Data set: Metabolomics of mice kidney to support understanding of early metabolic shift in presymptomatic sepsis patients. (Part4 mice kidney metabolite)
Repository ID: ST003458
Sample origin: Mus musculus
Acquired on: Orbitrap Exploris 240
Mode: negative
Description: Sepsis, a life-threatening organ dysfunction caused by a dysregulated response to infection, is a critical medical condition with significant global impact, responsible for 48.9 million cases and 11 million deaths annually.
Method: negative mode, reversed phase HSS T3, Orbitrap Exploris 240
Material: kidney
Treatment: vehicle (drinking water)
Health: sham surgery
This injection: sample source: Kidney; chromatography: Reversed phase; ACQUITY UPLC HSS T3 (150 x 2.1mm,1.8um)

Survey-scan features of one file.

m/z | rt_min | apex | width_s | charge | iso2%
187.861 | 4.23 | 4.0e4 | 8 | - | -
205.840 | 4.25 | 1.7e5 | 3 | - | -
209.834 | 4.25 | 6.4e4 | 3 | - | -
223.902 | 4.26 | 8.6e4 | 11 | - | -
352.013 | 4.26 | 4.1e4 | 4 | - | -
365.043 | 4.27 | 6.8e4 | 3 | 1 | -
341.984 | 4.27 | 5.0e4 | 3 | - | -
220.909 | 4.27 | 4.4e4 | 10 | - | -
362.042 | 4.27 | 4.2e4 | 4 | - | -
274.973 | 4.28 | 3.2e5 | 3 | - | -
233.930 | 4.28 | 2.0e5 | 22 | 1 | -
325.959 | 4.28 | 1.9e5 | 3 | 1 | -
239.903 | 4.28 | 1.6e5 | 10 | - | -
136.028 | 4.28 | 1.6e5 | 3 | - | -
303.914 | 4.28 | 1.4e5 | 10 | - | -
130.051 | 4.28 | 1.3e5 | 4 | - | -
263.959 | 4.28 | 1.2e5 | 3 | - | -
264.945 | 4.28 | 1.2e5 | 3 | - | -
248.904 | 4.28 | 1.1e5 | 10 | - | -
269.925 | 4.28 | 1.0e5 | 3 | - | -
315.930 | 4.28 | 8.9e4 | 3 | - | -
275.919 | 4.28 | 8.4e4 | 10 | - | -
360.062 | 4.28 | 7.8e4 | 3 | - | -
305.902 | 4.28 | 7.6e4 | 3 | - | -
236.956 | 4.28 | 7.0e4 | 3 | - | -
275.959 | 4.28 | 6.5e4 | 3 | - | -
217.953 | 4.28 | 6.4e4 | 4 | - | -
302.942 | 4.28 | 5.4e4 | 3 | - | -
242.964 | 4.28 | 4.9e4 | 3 | - | -
92.025 | 4.28 | 4.8e4 | 3 | - | -
190.966 | 4.28 | 4.4e4 | 3 | - | -
224.927 | 4.28 | 4.2e4 | 4 | - | -
310.950 | 4.28 | 4.2e4 | 3 | - | -
88.040 | 4.28 | 4.0e4 | 4 | - | -
320.979 | 4.28 | 3.8e4 | 3 | - | -
516.925 | 4.29 | 8.2e4 | 3 | - | -
380.886 | 4.29 | 6.1e4 | 6 | 1 | 45
470.919 | 4.29 | 6.1e4 | 3 | - | -
397.889 | 4.29 | 4.2e4 | 5 | - | -
171.008 | 4.29 | 3.8e4 | 3 | - | -
286.189 | 4.30 | 1.3e5 | 3 | 1 | -
232.988 | 4.30 | 6.9e4 | 3 | - | -
99.009 | 4.30 | 3.9e4 | 5 | - | -
261.942 | 4.32 | 2.9e5 | 4 | 1 | -
73.030 | 4.32 | 1.9e5 | 4 | - | -
199.942 | 4.32 | 8.6e4 | 3 | - | -
245.878 | 4.32 | 5.5e4 | 3 | - | -
216.944 | 4.32 | 5.4e4 | 4 | - | -
264.891 | 4.32 | 4.7e4 | 2 | - | -
297.870 | 4.32 | 4.1e4 | 5 | - | -
206.915 | 4.32 | 4.0e4 | 3 | - | -
277.861 | 4.33 | 6.5e4 | 3 | - | -
279.858 | 4.33 | 5.4e4 | 3 | - | -
234.927 | 4.34 | 6.0e4 | 5 | - | -
160.842 | 4.35 | 2.0e5 | 5 | - | -
162.839 | 4.35 | 1.9e5 | 5 | - | -
187.861 | 4.35 | 5.3e4 | 5 | - | -
352.101 | 4.35 | 4.7e4 | 3 | - | -
238.858 | 4.35 | 4.1e4 | 4 | - | -
326.830 | 4.35 | 4.0e4 | 4 | - | -
219.845 | 4.36 | 2.0e5 | 6 | - | -
161.850 | 4.36 | 1.3e5 | 5 | - | -
219.863 | 4.36 | 1.2e5 | 6 | - | -
180.900 | 4.36 | 1.1e5 | 6 | - | -
293.885 | 4.36 | 1.0e5 | 6 | - | -
238.875 | 4.36 | 1.0e5 | 6 | - | -
257.819 | 4.36 | 8.6e4 | 6 | - | -
231.871 | 4.36 | 6.1e4 | 10 | - | -
213.873 | 4.36 | 5.7e4 | 6 | - | -
228.846 | 4.36 | 5.6e4 | 5 | - | -
211.918 | 4.36 | 4.7e4 | 6 | - | -
192.981 | 4.36 | 4.7e4 | 4 | - | -
265.851 | 4.36 | 4.6e4 | 6 | - | -
165.844 | 4.36 | 4.5e4 | 4 | - | -
253.965 | 4.36 | 4.3e4 | 7 | - | -
143.884 | 4.36 | 4.3e4 | 5 | - | -
285.853 | 4.36 | 4.1e4 | 4 | - | -
229.874 | 4.37 | 1.7e5 | 10 | - | -
163.847 | 4.37 | 1.5e5 | 5 | - | -
221.842 | 4.37 | 1.3e5 | 6 | - | -
209.834 | 4.37 | 1.1e5 | 5 | - | -
129.867 | 4.37 | 9.2e4 | 6 | - | -
199.899 | 4.37 | 9.1e4 | 11 | - | -
187.874 | 4.37 | 9.1e4 | 5 | - | -
155.874 | 4.37 | 9.0e4 | 4 | - | -
197.808 | 4.37 | 8.6e4 | 5 | - | -
170.871 | 4.37 | 8.2e4 | 4 | - | -
255.822 | 4.37 | 7.9e4 | 6 | - | -
283.856 | 4.37 | 7.4e4 | 5 | - | -
195.811 | 4.37 | 7.2e4 | 5 | - | -
164.836 | 4.37 | 7.1e4 | 5 | - | -
157.872 | 4.37 | 6.6e4 | 4 | - | -
189.871 | 4.37 | 6.2e4 | 6 | - | -
265.890 | 4.37 | 6.2e4 | 6 | - | -
123.878 | 4.37 | 6.1e4 | 5 | - | -
172.868 | 4.37 | 5.6e4 | 4 | - | -
240.872 | 4.37 | 4.5e4 | 6 | - | -
199.805 | 4.37 | 4.2e4 | 5 | - | -
341.984 | 4.40 | 9.2e4 | 3 | - | -
315.204 | 4.40 | 7.1e4 | 3 | - | -
340.908 | 4.40 | 6.1e4 | 5 | - | -
362.042 | 4.40 | 6.0e4 | 4 | - | -
244.130 | 4.40 | 5.6e4 | 3 | - | -
343.981 | 4.40 | 5.2e4 | 3 | - | -
352.013 | 4.40 | 5.2e4 | 3 | - | -
342.905 | 4.40 | 5.1e4 | 5 | - | -
483.928 | 4.41 | 2.4e5 | 3 | 1 | -
506.063 | 4.41 | 2.3e5 | 2 | - | -
460.058 | 4.41 | 1.9e5 | 2 | - | -
232.931 | 4.41 | 1.8e5 | 4 | 1 | -
188.941 | 4.41 | 1.3e5 | 4 | 1 | -
367.000 | 4.41 | 1.0e5 | 2 | - | -
187.109 | 4.41 | 9.6e4 | 3 | - | -
175.942 | 4.41 | 9.4e4 | 4 | - | -
191.020 | 4.41 | 8.3e4 | 14 | - | -
314.960 | 4.41 | 8.3e4 | 4 | - | -
437.923 | 4.41 | 8.0e4 | 2 | - | -
229.937 | 4.41 | 7.9e4 | 4 | - | -
262.989 | 4.41 | 7.8e4 | 2 | - | -
299.919 | 4.41 | 7.0e4 | 6 | - | -
143.952 | 4.41 | 6.9e4 | 4 | - | -
185.947 | 4.41 | 6.4e4 | 4 | - | -
360.965 | 4.41 | 6.3e4 | 4 | - | -
157.931 | 4.41 | 6.3e4 | 4 | - | -
304.932 | 4.41 | 4.9e4 | 4 | - | -
186.934 | 4.41 | 4.2e4 | 4 | - | -
248.054 | 4.41 | 4.1e4 | 3 | - | -
325.997 | 4.42 | 3.1e5 | 4 | 1 | 16
461.065 | 4.42 | 2.0e5 | 3 | - | -
305.940 | 4.42 | 1.3e5 | 3 | - | -
315.968 | 4.42 | 1.1e5 | 3 | - | -
370.994 | 4.42 | 1.0e5 | 4 | - | -
343.995 | 4.42 | 9.8e4 | 16 | - | -
334.005 | 4.42 | 7.1e4 | 3 | - | -
425.922 | 4.42 | 6.5e4 | 4 | - | -
280.999 | 4.42 | 5.3e4 | 3 | - | -
396.919 | 4.42 | 3.9e4 | 4 | - | -
286.189 | 4.43 | 3.0e5 | 4 | - | -
336.168 | 4.43 | 2.5e5 | 3 | - | -
339.838 | 4.43 | 5.2e4 | 10 | - | -
132.868 | 4.44 | 2.2e5 | 9 | - | -
126.881 | 4.44 | 1.2e5 | 9 | - | -
350.937 | 4.44 | 6.2e4 | 5 | - | -
205.065 | 4.46 | 1.0e5 | 4 | - | -
231.099 | 4.46 | 7.4e4 | 3 | - | -
213.088 | 4.46 | 4.2e4 | 3 | - | -
267.146 | 4.47 | 1.4e5 | 4 | - | -
155.874 | 4.47 | 1.3e5 | 8 | - | -
170.871 | 4.47 | 1.1e5 | 8 | - | -
306.008 | 4.47 | 9.4e4 | 3 | - | -
219.081 | 4.47 | 8.6e4 | 3 | - | -
136.863 | 4.47 | 7.3e4 | 8 | - | -
316.036 | 4.47 | 6.9e4 | 3 | - | -
173.093 | 4.47 | 6.6e4 | 3 | - | -
341.983 | 4.47 | 6.5e4 | 4 | - | -
116.929 | 4.48 | 2.0e5 | 3 | - | -
308.162 | 4.48 | 1.3e5 | 3 | - | -
511.793 | 4.48 | 1.0e5 | 9 | 1 | -
303.913 | 4.48 | 1.0e5 | 17 | - | -
248.904 | 4.48 | 9.6e4 | 17 | - | -
252.916 | 4.48 | 6.9e4 | 10 | - | -
352.853 | 4.48 | 5.9e4 | 37 | - | -
220.909 | 4.48 | 5.2e4 | 13 | - | -
141.913 | 4.48 | 5.1e4 | 7 | - | -
169.907 | 4.48 | 4.8e4 | 10 | - | -
182.897 | 4.48 | 4.5e4 | 8 | - | -
197.902 | 4.49 | 3.1e5 | 35 | - | -
163.847 | 4.49 | 1.7e5 | 6 | - | -
161.850 | 4.49 | 1.5e5 | 7 | - | -
209.834 | 4.49 | 1.2e5 | 6 | - | -
223.902 | 4.49 | 1.1e5 | 34 | - | -
199.899 | 4.49 | 1.1e5 | 35 | - | -
133.907 | 4.49 | 8.7e4 | 6 | - | -
283.856 | 4.49 | 8.4e4 | 5 | - | -
195.811 | 4.49 | 8.3e4 | 6 | - | -
465.787 | 4.49 | 7.7e4 | 37 | 1 | -
228.846 | 4.49 | 7.3e4 | 7 | - | -
275.919 | 4.49 | 7.2e4 | 16 | - | -
265.890 | 4.49 | 7.0e4 | 10 | - | -
91.912 | 4.49 | 6.8e4 | 36 | - | -
656.715 | 4.49 | 6.4e4 | 7 | - | -
143.884 | 4.49 | 5.5e4 | 5 | - | -
165.844 | 4.49 | 4.7e4 | 5 | - | -
230.843 | 4.49 | 4.6e4 | 6 | - | -
295.882 | 4.49 | 3.9e4 | 7 | - | -
498.785 | 4.49 | 3.9e4 | 7 | - | -
354.178 | 4.51 | 1.3e5 | 3 | - | -
302.136 | 4.51 | 1.2e5 | 3 | - | -
197.808 | 4.51 | 1.1e5 | 7 | - | -
119.908 | 4.51 | 6.6e4 | 7 | - | -
170.833 | 4.51 | 6.5e4 | 7 | - | -
199.805 | 4.51 | 4.9e4 | 6 | - | -
185.963 | 4.52 | 1.5e5 | 3 | - | -
193.944 | 4.52 | 1.4e5 | 3 | - | -
250.911 | 4.52 | 1.1e5 | 3 | - | -
203.973 | 4.52 | 1.1e5 | 4 | - | -
305.921 | 4.52 | 9.3e4 | 3 | - | -
260.940 | 4.52 | 8.4e4 | 3 | - | -
231.899 | 4.52 | 7.9e4 | 4 | - | -
219.009 | 4.52 | 6.9e4 | 4 | - | -
315.950 | 4.52 | 6.9e4 | 4 | - | -
252.908 | 4.52 | 4.0e4 | 2 | - | -
101.934 | 4.52 | 3.9e4 | 7 | - | -
195.941 | 4.52 | 3.9e4 | 3 | - | -
134.865 | 4.53 | 1.8e5 | 9 | - | -
136.910 | 4.53 | 1.3e5 | 9 | - | -
468.016 | 4.53 | 1.3e5 | 3 | - | -
469.024 | 4.53 | 1.2e5 | 2 | - | -
157.872 | 4.53 | 8.8e4 | 9 | - | -
128.878 | 4.53 | 8.6e4 | 3 | - | -
429.247 | 4.55 | 9.2e4 | 3 | - | -
313.959 | 4.56 | 3.2e5 | 3 | - | -
296.956 | 4.56 | 2.8e5 | 4 | - | -
108.020 | 4.56 | 1.9e5 | 3 | - | -
303.930 | 4.56 | 1.3e5 | 3 | - | -
250.951 | 4.56 | 1.2e5 | 4 | - | -
341.954 | 4.56 | 1.1e5 | 3 | - | -
286.928 | 4.56 | 9.5e4 | 4 | - | -
152.023 | 4.56 | 9.2e4 | 3 | - | -
337.960 | 4.56 | 8.5e4 | 3 | - | -
276.899 | 4.56 | 8.3e4 | 4 | - | -
257.914 | 4.56 | 8.3e4 | 37 | - | -
150.018 | 4.56 | 7.6e4 | 3 | - | -
279.954 | 4.56 | 6.8e4 | 4 | - | -
293.901 | 4.56 | 6.2e4 | 4 | - | -
295.949 | 4.56 | 5.6e4 | 3 | - | -
278.896 | 4.56 | 5.1e4 | 4 | - | -
298.957 | 4.56 | 5.1e4 | 4 | - | -
396.881 | 4.56 | 5.1e4 | 3 | - | -
158.908 | 4.56 | 4.8e4 | 36 | - | -
318.938 | 4.56 | 4.7e4 | 3 | - | -
442.887 | 4.56 | 4.4e4 | 3 | - | -
313.865 | 4.56 | 4.1e4 | 3 | - | -
248.925 | 4.58 | 1.5e5 | 5 | - | -
258.146 | 4.59 | 2.5e5 | 3 | - | -
250.922 | 4.59 | 1.1e5 | 6 | - | -
218.067 | 4.59 | 6.6e4 | 3 | - | -
115.040 | 4.60 | 1.8e5 | 3 | 1 | -
356.000 | 4.60 | 8.6e4 | 3 | - | -
551.295 | 4.60 | 5.9e4 | 3 | - | -
289.068 | 4.61 | 2.1e5 | 2 | - | -
306.058 | 4.61 | 2.0e5 | 3 | - | -
405.901 | 4.61 | 1.9e5 | 3 | 1 | -
305.968 | 4.61 | 1.8e5 | 4 | 1 | -
281.036 | 4.61 | 1.5e5 | 2 | - | -
297.936 | 4.61 | 4.9e4 | 4 | - | -
366.028 | 4.61 | 4.8e4 | 3 | - | -
219.081 | 4.62 | 2.9e5 | 3 | - | -
295.939 | 4.62 | 1.7e5 | 4 | - | -
285.910 | 4.62 | 1.0e5 | 4 | - | -
287.907 | 4.62 | 6.4e4 | 4 | - | -
260.970 | 4.62 | 5.2e4 | 3 | - | -
158.925 | 4.63 | 2.4e5 | 4 | - | -
79.957 | 4.63 | 4.9e4 | 3 | - | -
250.942 | 4.63 | 4.0e4 | 5 | - | -
334.002 | 4.66 | 5.4e4 | 2 | - | -
276.102 | 4.66 | 4.4e4 | 3 | - | -
286.888 | 4.67 | 1.5e5 | 3 | - | -
250.911 | 4.67 | 1.2e5 | 3 | - | -
288.885 | 4.67 | 1.1e5 | 3 | - | -
296.917 | 4.67 | 8.4e4 | 2 | - | -
260.940 | 4.67 | 7.7e4 | 3 | - | -
344.031 | 4.67 | 7.6e4 | 3 | - | -
369.979 | 4.67 | 4.2e4 | 3 | - | -
284.903 | 4.68 | 7.7e4 | 3 | - | -
294.931 | 4.68 | 5.0e4 | 4 | - | -
159.030 | 4.69 | 2.0e5 | 5 | 1 | -
339.929 | 4.69 | 1.5e5 | 5 | 1 | 28
349.958 | 4.69 | 1.4e5 | 5 | - | -
83.014 | 4.69 | 7.6e4 | 5 | - | -
286.900 | 4.69 | 5.5e4 | 3 | - | -
127.004 | 4.69 | 4.6e4 | 5 | - | -
329.900 | 4.70 | 9.6e4 | 4 | - | -
331.897 | 4.70 | 7.0e4 | 4 | - | -
496.790 | 4.70 | 4.1e4 | 28 | - | -
237.934 | 4.72 | 1.1e5 | 4 | - | -
227.905 | 4.72 | 1.1e5 | 4 | - | -
247.962 | 4.72 | 8.3e4 | 4 | - | -
229.902 | 4.72 | 8.0e4 | 5 | - | -
155.874 | 4.73 | 2.6e5 | 10 | - | -
134.865 | 4.73 | 2.5e5 | 17 | - | -
157.872 | 4.73 | 1.7e5 | 17 | - | -
239.903 | 4.73 | 1.5e5 | 37 | - | -
307.856 | 4.73 | 1.3e5 | 37 | - | -
231.871 | 4.73 | 1.0e5 | 31 | - | -
134.988 | 4.73 | 8.6e4 | 65 | - | -
161.046 | 4.73 | 7.1e4 | 5 | - | -
159.869 | 4.73 | 5.0e4 | 12 | - | -
229.874 | 4.74 | 2.6e5 | 32 | - | -
126.881 | 4.74 | 1.9e5 | 16 | - | -
170.871 | 4.74 | 1.6e5 | 26 | - | -
256.955 | 4.74 | 1.1e5 | 13 | - | -
338.859 | 4.74 | 6.9e4 | 28 | - | -
182.897 | 4.74 | 6.4e4 | 26 | - | -
201.088 | 4.74 | 4.2e4 | 3 | - | -
187.861 | 4.75 | 1.1e5 | 11 | - | -
249.091 | 4.75 | 8.8e4 | 3 | - | -
189.858 | 4.75 | 7.6e4 | 12 | - | -
359.157 | 4.75 | 4.8e4 | 3 | - | -
331.060 | 4.75 | 4.2e4 | 3 | - | -
356.000 | 4.76 | 2.4e5 | 3 | - | -
357.997 | 4.76 | 1.4e5 | 3 | - | -
366.029 | 4.76 | 1.3e5 | 3 | - | -
376.057 | 4.76 | 1.3e5 | 3 | - | -
187.109 | 4.76 | 8.3e4 | 3 | - | -
332.146 | 4.76 | 5.8e4 | 4 | - | -
197.808 | 4.77 | 1.8e5 | 20 | - | -
195.811 | 4.77 | 1.4e5 | 20 | - | -
257.819 | 4.77 | 1.2e5 | 18 | - | -
265.119 | 4.77 | 1.1e5 | 3 | - | -
267.848 | 4.78 | 4.5e4 | 22 | - | -
231.099 | 4.79 | 6.6e4 | 3 | - | -
265.851 | 4.79 | 6.3e4 | 27 | - | -
301.131 | 4.79 | 6.3e4 | 3 | 1 | -
337.044 | 4.81 | 2.3e5 | 3 | - | -
221.842 | 4.81 | 1.8e5 | 29 | - | -
163.847 | 4.83 | 2.3e5 | 20 | - | -
123.902 | 4.83 | 1.4e5 | 37 | - | -
286.189 | 4.83 | 1.2e5 | 4 | - | -
283.856 | 4.83 | 9.0e4 | 15 | - | -
189.870 | 4.83 | 8.7e4 | 20 | - | -
213.873 | 4.83 | 8.3e4 | 20 | - | -
230.843 | 4.83 | 6.9e4 | 19 | - | -
165.844 | 4.83 | 6.5e4 | 20 | - | -
102.934 | 4.83 | 6.3e4 | 58 | - | -
285.853 | 4.83 | 5.7e4 | 16 | - | -
240.872 | 4.83 | 5.6e4 | 16 | - | -
145.881 | 4.83 | 4.0e4 | 18 | - | -
126.874 | 4.83 | 4.0e4 | 19 | - | -
656.715 | 4.84 | 6.4e4 | 20 | 1 | 15
102.949 | 4.85 | 2.9e5 | 23 | - | -
336.859 | 4.85 | 1.9e5 | 27 | - | -
395.194 | 4.85 | 7.1e4 | 3 | - | -
494.790 | 4.85 | 6.6e4 | 29 | 1 | -
386.205 | 4.85 | 4.3e4 | 2 | - | -
125.899 | 4.87 | 4.5e4 | 36 | - | -
210.879 | 4.87 | 4.3e4 | 16 | - | -
304.151 | 4.88 | 2.3e5 | 3 | - | -
219.863 | 4.88 | 1.5e5 | 20 | - | -
242.887 | 4.88 | 5.6e4 | 19 | - | -
246.965 | 4.88 | 4.3e4 | 18 | - | -
129.867 | 4.89 | 1.3e5 | 20 | - | -
148.879 | 4.89 | 1.0e5 | 20 | - | -
269.916 | 4.89 | 8.7e4 | 4 | - | -
279.944 | 4.89 | 7.3e4 | 4 | - | -
145.051 | 4.89 | 5.6e4 | 3 | - | -
289.973 | 4.89 | 4.8e4 | 4 | - | -
203.886 | 4.89 | 4.1e4 | 9 | - | -
161.850 | 4.90 | 2.4e5 | 19 | - | -
144.923 | 4.90 | 2.0e5 | 4 | - | -
209.834 | 4.90 | 2.0e5 | 18 | - | -
173.926 | 4.90 | 1.7e5 | 9 | - | -
119.908 | 4.90 | 1.5e5 | 3 | - | -
238.875 | 4.90 | 1.4e5 | 20 | - | -
293.885 | 4.90 | 1.2e5 | 16 | - | -
187.873 | 4.90 | 1.2e5 | 20 | - | -
85.947 | 4.90 | 1.2e5 | 9 | - | -
133.907 | 4.90 | 1.1e5 | 27 | - | -
153.913 | 4.90 | 1.1e5 | 34 | - | -
228.846 | 4.90 | 1.0e5 | 19 | - | -
199.805 | 4.90 | 9.3e4 | 19 | - | -
123.878 | 4.90 | 8.6e4 | 20 | - | -
201.889 | 4.90 | 7.7e4 | 19 | - | -
101.934 | 4.90 | 7.3e4 | 3 | - | -
115.921 | 4.90 | 6.7e4 | 4 | - | -
349.119 | 4.90 | 6.6e4 | 2 | - | -
213.915 | 4.90 | 6.4e4 | 20 | - | -
279.906 | 4.90 | 6.3e4 | 14 | - | -
271.912 | 4.90 | 5.9e4 | 3 | - | -
99.926 | 4.90 | 5.6e4 | 3 | - | -
163.897 | 4.90 | 5.4e4 | 4 | - | -
134.895 | 4.90 | 5.3e4 | 4 | - | -
289.934 | 4.90 | 4.5e4 | 16 | - | -
121.905 | 4.90 | 4.2e4 | 4 | - | -
171.879 | 4.90 | 4.2e4 | 19 | - | -
157.863 | 4.90 | 3.9e4 | 20 | - | -
433.188 | 4.91 | 3.2e5 | 3 | - | -
162.042 | 4.93 | 6.2e4 | 3 | - | -
361.961 | 4.94 | 3.1e5 | 3 | - | -
351.932 | 4.94 | 3.0e5 | 3 | - | -
371.990 | 4.94 | 2.3e5 | 3 | - | -
353.929 | 4.94 | 2.0e5 | 3 | - | -
341.060 | 4.94 | 1.6e5 | 3 | - | -
227.067 | 4.94 | 1.5e5 | 3 | - | -
363.957 | 4.94 | 1.1e5 | 3 | - | -
119.036 | 4.94 | 7.9e4 | 3 | - | -
273.073 | 4.94 | 6.8e4 | 3 | - | -
387.909 | 4.94 | 6.1e4 | 3 | - | -
389.906 | 4.94 | 5.0e4 | 3 | - | -
167.928 | 4.95 | 1.1e5 | 20 | - | -
219.845 | 4.96 | 2.7e5 | 28 | - | -
211.918 | 4.96 | 1.7e5 | 22 | - | -
255.822 | 4.96 | 1.3e5 | 20 | - | -
122.894 | 4.96 | 5.0e4 | 16 | - | -
157.899 | 4.96 | 4.3e4 | 16 | - | -
234.924 | 4.96 | 4.2e4 | 14 | - | -
383.114 | 5.00 | 1.8e5 | 3 | - | -
338.015 | 5.01 | 1.9e5 | 3 | - | -
180.900 | 5.01 | 1.9e5 | 26 | - | -
301.050 | 5.01 | 8.9e4 | 3 | - | -
